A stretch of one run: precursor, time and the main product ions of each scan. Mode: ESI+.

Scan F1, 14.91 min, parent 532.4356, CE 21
TALL (>30%): [142.1226 / 150.1777 / 224.0451 / 305.7443]
MEDIUM (10-30%): [57.9613 / 59.9280 / 87.0105 / 409.8512 / 424.7487]

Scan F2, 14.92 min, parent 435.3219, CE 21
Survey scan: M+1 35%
TALL (>30%): [98.9842 / 435.3258]
MEDIUM (10-30%): [92.9063 / 126.0135 / 146.8285 / 239.1490 / 269.2975 / 284.9021 / 297.9139]

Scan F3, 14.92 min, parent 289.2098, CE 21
TALL (>30%): [88.1121]
MEDIUM (10-30%): [50.0320 / 59.0746 / 196.2522]

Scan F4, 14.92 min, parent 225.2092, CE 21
TALL (>30%): [100.1121 / 102.1277]
MEDIUM (10-30%): [88.1120 / 143.1180]

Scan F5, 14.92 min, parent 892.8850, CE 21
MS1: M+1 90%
TALL (>30%): [239.9032 / 328.7662 / 385.2600 / 408.9044 / 424.2564 / 892.8974]

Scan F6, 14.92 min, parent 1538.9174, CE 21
TALL (>30%): [1538.9181]
MEDIUM (10-30%): [221.0838 / 225.0425 / 281.0513 / 299.0614 / 355.0698 / 429.0879]
SHORT (<10%): [239.0951 / 341.0197 / 430.0887]

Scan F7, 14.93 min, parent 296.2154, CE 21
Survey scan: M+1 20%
TALL (>30%): [207.1855 / 296.2154]
MEDIUM (10-30%): [125.1072]

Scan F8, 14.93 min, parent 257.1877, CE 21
TALL (>30%): [257.1877]
SHORT (<10%): [55.9286 / 71.0832 / 72.8904 / 165.8977 / 182.0053 / 195.0133 / 196.0057 / 202.0901]

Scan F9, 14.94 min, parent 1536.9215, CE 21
TALL (>30%): [221.0842 / 225.0424 / 239.0949 / 355.0693 / 429.0883 / 1536.9115]
MEDIUM (10-30%): [281.0513 / 299.0625 / 356.0716 / 359.0260]

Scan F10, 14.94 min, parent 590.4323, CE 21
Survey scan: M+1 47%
TALL (>30%): [102.1276]
MEDIUM (10-30%): [76.0681 / 123.9495 / 144.0125 / 162.9240 / 192.0208 / 281.2911 / 318.9591 / 590.4276]

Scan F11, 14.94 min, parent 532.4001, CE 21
TALL (>30%): [142.1225]
MEDIUM (10-30%): [139.9327 / 277.0413 / 296.2421 / 298.1268 / 298.8335 / 332.2794 / 373.2284 / 443.8039 / 518.4521]

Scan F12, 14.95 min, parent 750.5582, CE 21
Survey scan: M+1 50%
TALL (>30%): [88.1120 / 750.5582]

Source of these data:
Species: Homo sapiens; human cytomegalovirus
Acquired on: Thermo Orbitrap Exploris 240
Preparation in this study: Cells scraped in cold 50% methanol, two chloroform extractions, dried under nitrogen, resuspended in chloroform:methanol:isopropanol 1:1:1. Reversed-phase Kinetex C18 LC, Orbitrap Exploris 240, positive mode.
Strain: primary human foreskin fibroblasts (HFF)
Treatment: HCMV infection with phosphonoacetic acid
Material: cultured primary fibroblast cells
Time: 72 hours post infection
Method: positive mode, reversed phase C18
Dose: 100 ug/mL
Project: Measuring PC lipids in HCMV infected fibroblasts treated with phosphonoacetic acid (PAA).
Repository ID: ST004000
